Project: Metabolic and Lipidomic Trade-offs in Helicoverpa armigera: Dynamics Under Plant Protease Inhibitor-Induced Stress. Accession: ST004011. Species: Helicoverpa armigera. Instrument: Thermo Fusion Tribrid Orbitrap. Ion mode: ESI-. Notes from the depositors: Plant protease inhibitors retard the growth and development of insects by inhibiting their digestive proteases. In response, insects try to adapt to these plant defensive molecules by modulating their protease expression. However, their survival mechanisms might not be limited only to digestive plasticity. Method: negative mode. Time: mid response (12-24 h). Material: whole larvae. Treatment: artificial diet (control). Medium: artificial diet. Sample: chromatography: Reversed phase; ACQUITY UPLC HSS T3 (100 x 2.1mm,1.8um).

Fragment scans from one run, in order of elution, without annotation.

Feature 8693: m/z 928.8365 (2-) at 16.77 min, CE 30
strong (>30%): 173.4844 248.9607 316.9478 384.9363
medium (5-30%): 112.9857 180.9724 452.9226 1169.2531 1676.9451 1723.0581

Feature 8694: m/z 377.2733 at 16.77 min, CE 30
strong (>30%): 104.9538
medium (5-30%): 112.9855
weak (<5%): 102.9565 172.9412 298.9211

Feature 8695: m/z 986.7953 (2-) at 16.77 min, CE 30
strong (>30%): 173.4887 238.9312 306.9192 374.9067
medium (5-30%): 112.9851 337.0504 470.8275 494.1497 661.9384 1634.0969

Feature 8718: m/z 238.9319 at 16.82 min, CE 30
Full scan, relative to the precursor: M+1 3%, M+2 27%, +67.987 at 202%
strong (>30%): 102.9567
medium (5-30%): 112.9853 164.8952 195.1390
weak (<5%): 112.0917 126.9051 163.8879 167.1435 207.8369

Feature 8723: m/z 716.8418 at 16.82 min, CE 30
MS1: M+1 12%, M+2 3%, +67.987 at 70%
strong (>30%): 104.9538 112.9854 240.9288 308.9157
medium (5-30%): 102.9566 172.9410 180.9727 238.9320 248.9603 408.0547

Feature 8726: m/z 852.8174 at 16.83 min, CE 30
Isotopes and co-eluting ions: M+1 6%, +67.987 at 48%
strong (>30%): 112.9853 240.9290 248.9603 308.9167
medium (5-30%): 204.1560 238.0184 376.9024 418.2301 461.6981 570.2643

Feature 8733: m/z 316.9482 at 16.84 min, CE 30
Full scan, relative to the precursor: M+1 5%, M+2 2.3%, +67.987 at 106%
strong (>30%): 112.9853

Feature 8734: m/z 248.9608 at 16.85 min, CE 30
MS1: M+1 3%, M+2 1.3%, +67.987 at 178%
strong (>30%): 112.9855

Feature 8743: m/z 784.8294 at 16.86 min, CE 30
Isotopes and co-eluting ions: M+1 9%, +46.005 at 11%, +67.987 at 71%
strong (>30%): 104.9535 112.9853 238.9315 240.9289 248.9606 308.9162
medium (5-30%): 102.9566 114.8546 172.9410 180.9724

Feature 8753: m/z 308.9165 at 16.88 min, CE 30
strong (>30%): 104.9538
medium (5-30%): 112.9856
weak (<5%): 102.9565

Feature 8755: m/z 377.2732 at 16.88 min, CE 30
strong (>30%): 104.9538
medium (5-30%): 112.9855
weak (<5%): 102.9565

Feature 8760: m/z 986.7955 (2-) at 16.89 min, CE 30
strong (>30%): 173.4883 306.9197
medium (5-30%): 112.9854 238.9312 248.9610 316.9485 374.9066 442.8933 905.5401 1605.7560

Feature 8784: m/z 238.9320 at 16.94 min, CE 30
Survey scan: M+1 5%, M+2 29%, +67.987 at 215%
strong (>30%): 102.9567
medium (5-30%): 126.9050 164.8953 195.1388
weak (<5%): 84.8655 120.0485

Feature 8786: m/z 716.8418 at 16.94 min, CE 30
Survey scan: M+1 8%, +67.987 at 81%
strong (>30%): 104.9538 112.9856 240.9285 308.9156
medium (5-30%): 102.9569 172.9414 180.9733 238.9325 248.9613 627.9685

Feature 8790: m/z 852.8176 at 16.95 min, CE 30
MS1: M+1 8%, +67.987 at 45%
strong (>30%): 112.9855 240.9290 248.9613 308.9175
medium (5-30%): 86.8983 104.9540 137.1548 180.9737 618.4216 776.1694

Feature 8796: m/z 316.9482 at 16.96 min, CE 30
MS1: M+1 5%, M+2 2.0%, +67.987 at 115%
strong (>30%): 112.9853

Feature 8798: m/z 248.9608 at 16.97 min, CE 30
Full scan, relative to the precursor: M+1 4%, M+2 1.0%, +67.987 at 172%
strong (>30%): 112.9855

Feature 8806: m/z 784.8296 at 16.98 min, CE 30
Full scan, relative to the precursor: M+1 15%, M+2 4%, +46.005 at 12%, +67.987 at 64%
strong (>30%): 104.9535 112.9853 240.9288 248.9604 308.9157
medium (5-30%): 102.9566 172.9409 180.9731 238.9317 306.9191

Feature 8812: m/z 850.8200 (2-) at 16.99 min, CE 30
strong (>30%): 173.4872 238.9317 248.9607 306.9194 374.9059
medium (5-30%): 102.9568 112.9858 316.9490 384.9360 442.8956

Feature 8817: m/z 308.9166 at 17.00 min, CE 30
strong (>30%): 104.9538
medium (5-30%): 112.9854
weak (<5%): 102.9567

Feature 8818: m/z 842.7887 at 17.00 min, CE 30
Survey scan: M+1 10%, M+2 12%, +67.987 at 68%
strong (>30%): 112.9853 230.8996 238.9318 240.9287 298.8879
medium (5-30%): 104.9539 248.9596 366.8742 494.3305 533.8676

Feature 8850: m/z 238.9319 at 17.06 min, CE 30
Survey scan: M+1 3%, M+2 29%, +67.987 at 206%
strong (>30%): 102.9567
medium (5-30%): 164.8957 195.1396
weak (<5%): 107.9173 112.9857 133.9690

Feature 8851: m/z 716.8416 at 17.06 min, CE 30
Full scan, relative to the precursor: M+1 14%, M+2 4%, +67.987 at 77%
strong (>30%): 104.9538 112.9854 240.9286 308.9164
medium (5-30%): 102.9565 172.9411 180.9732 238.9317 248.9603 316.9481

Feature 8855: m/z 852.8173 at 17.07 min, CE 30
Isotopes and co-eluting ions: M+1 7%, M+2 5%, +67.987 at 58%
strong (>30%): 104.9539 112.9853 238.9317 240.9285 248.9601 308.9167
medium (5-30%): 210.2685 215.8732 306.9196 376.9022

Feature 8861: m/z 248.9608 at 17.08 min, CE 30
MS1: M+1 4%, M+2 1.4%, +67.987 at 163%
strong (>30%): 112.9854

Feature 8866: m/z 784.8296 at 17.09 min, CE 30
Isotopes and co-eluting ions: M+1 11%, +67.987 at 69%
strong (>30%): 104.9537 112.9851 240.9285 308.9166
medium (5-30%): 172.9412 180.9727 238.9314 248.9601 290.0509 306.9185

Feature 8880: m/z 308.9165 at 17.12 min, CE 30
strong (>30%): 104.9538
medium (5-30%): 102.9566 112.9855

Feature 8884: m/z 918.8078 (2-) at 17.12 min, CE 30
strong (>30%): 173.4864 238.9319 306.9190 374.9072
medium (5-30%): 112.9857 248.9600 316.9484 384.9364 405.7908 442.8948

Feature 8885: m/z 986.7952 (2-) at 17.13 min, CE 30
strong (>30%): 173.4845 173.4936 306.9197 374.9056
medium (5-30%): 238.9321 407.1072 414.6240 442.8937 1668.9763 1713.9885

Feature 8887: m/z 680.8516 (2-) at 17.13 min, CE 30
strong (>30%): 102.9565 112.9853 173.4844 173.4934 238.9316 248.9612 306.9189
medium (5-30%): 180.9730 193.9169 789.2617

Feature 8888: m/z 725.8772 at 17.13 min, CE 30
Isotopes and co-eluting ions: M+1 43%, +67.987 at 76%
strong (>30%): 112.9854 180.9725 248.9608 249.9638
medium (5-30%): 113.9887 170.8168 316.9468 317.9521 405.8123 405.8759

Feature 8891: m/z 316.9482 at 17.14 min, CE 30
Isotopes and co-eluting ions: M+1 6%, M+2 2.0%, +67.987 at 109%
strong (>30%): 112.9853

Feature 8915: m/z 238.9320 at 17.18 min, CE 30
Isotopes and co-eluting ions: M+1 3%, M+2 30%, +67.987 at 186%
strong (>30%): 102.9567
medium (5-30%): 164.8952 195.1390
weak (<5%): 83.1001 112.9851 163.8882 206.9434

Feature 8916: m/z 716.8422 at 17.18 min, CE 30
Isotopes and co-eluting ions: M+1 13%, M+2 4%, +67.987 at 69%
strong (>30%): 104.9538 112.9855 240.9287 308.9163
medium (5-30%): 102.9566 172.9411 180.9730 238.9311 248.9604 599.6577

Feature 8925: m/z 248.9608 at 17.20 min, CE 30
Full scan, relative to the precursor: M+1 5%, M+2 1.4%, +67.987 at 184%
strong (>30%): 112.9854

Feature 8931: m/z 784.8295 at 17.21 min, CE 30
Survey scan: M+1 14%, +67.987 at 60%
strong (>30%): 104.9538 112.9853 240.9285 308.9162
medium (5-30%): 172.9407 180.9734 238.9319 248.9604 306.9197 408.1709

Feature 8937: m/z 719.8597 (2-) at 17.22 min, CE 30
strong (>30%): 112.9854 126.9048 148.8195 148.8278 148.8372 148.8452 173.4882 248.9604 306.9193 316.9479

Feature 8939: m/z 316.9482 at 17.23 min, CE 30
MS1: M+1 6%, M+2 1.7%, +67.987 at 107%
strong (>30%): 112.9853

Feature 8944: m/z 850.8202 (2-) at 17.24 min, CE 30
strong (>30%): 173.4912 238.9319 248.9606 306.9194 374.9062
medium (5-30%): 102.9563 112.9854 173.4818 316.9471 442.8941

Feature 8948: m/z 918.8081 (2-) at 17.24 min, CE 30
strong (>30%): 173.4900 238.9318 248.9603 306.9193 374.9073
medium (5-30%): 112.9853 316.9481 442.8951 1277.4796 1311.4017

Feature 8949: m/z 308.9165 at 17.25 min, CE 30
strong (>30%): 104.9538
medium (5-30%): 112.9856
weak (<5%): 102.9567

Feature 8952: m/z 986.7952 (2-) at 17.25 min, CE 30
strong (>30%): 173.4889 306.9201
medium (5-30%): 112.9857 238.9327 248.9608 316.9491 374.9079 442.8940 1010.9233 1300.3218

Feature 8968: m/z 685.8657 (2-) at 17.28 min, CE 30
strong (>30%): 112.9854 173.4839 180.9728 238.9315 248.9603 306.9192 316.9482 374.9072
medium (5-30%): 102.9564 173.4925

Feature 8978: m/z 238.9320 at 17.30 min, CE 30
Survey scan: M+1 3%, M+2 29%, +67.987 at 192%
strong (>30%): 102.9567
medium (5-30%): 164.8953 195.1389
weak (<5%): 112.9854 153.9566 163.8874

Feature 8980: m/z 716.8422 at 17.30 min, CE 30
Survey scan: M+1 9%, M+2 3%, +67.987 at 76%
strong (>30%): 104.9538 112.9854 240.9287 248.9606 308.9169
medium (5-30%): 102.9566 172.9408 180.9726 238.9315 612.6461

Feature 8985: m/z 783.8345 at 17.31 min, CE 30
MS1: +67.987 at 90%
strong (>30%): 102.9566 112.9856 148.8158 148.8243 148.8324 148.8410 148.8486 238.9313 248.9605 306.9193

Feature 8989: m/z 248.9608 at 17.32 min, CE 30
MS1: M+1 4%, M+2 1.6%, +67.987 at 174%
strong (>30%): 112.9855

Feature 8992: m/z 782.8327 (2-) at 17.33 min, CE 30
strong (>30%): 238.9316 248.9605 306.9192 374.9068
medium (5-30%): 102.9568 112.9854 170.9441 173.4845 316.9478 442.8936

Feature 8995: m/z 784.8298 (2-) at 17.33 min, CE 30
strong (>30%): 173.4882 240.9286 308.9158 376.9042
medium (5-30%): 104.9535 112.9852 238.9316 248.9603 316.9465 444.8942

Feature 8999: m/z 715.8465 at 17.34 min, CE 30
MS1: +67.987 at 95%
strong (>30%): 102.9567 112.9853 238.9315 248.9599 306.9199
medium (5-30%): 170.9438 180.9729 239.9352 298.8871 408.0775

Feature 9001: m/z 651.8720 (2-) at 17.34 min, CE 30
strong (>30%): 102.9565 112.9854 148.8337 238.9319 248.9603 306.9193 316.9478
medium (5-30%): 148.8165 148.8247 173.4842

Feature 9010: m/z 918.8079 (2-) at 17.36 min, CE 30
strong (>30%): 173.4873 238.9321 248.9606 306.9195 374.9068
medium (5-30%): 102.9566 112.9854 170.9440 316.9485 442.8954

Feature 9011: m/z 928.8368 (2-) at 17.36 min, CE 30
strong (>30%): 112.9856 248.9599 316.9480 384.9348
medium (5-30%): 107.1413 173.4911 409.4966 726.5163 838.1166 1692.5326

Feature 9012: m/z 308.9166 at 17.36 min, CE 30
strong (>30%): 104.9539
medium (5-30%): 112.9854
weak (<5%): 102.9564

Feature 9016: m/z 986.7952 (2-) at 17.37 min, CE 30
strong (>30%): 173.4855 306.9194
medium (5-30%): 112.9854 160.3915 173.4945 238.9316 318.4817 374.9070 797.3486 1602.6442

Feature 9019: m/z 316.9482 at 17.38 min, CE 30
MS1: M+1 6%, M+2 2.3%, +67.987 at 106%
strong (>30%): 112.9853

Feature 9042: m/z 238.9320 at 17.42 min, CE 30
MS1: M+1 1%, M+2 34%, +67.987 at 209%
strong (>30%): 102.9567
medium (5-30%): 164.8954 195.1391
weak (<5%): 79.0463 112.9852 126.9048 147.9334 154.0634 163.8871 182.8219

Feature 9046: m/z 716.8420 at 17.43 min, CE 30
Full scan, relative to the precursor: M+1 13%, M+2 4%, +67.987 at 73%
strong (>30%): 104.9538 112.9856 240.9286 248.9602 308.9162
medium (5-30%): 102.9566 172.9413 180.9729 238.9319 688.1314

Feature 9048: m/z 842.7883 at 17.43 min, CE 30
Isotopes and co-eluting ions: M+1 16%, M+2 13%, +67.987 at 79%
strong (>30%): 112.9854 230.8999 238.9316 298.8871 308.9151 727.8281
medium (5-30%): 77.9872 204.8968 240.9290 366.8745

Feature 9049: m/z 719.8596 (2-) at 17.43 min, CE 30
strong (>30%): 112.9855 126.9047 148.8246 148.8331 148.8499 173.4876 238.9317 248.9606 306.9194 316.9485
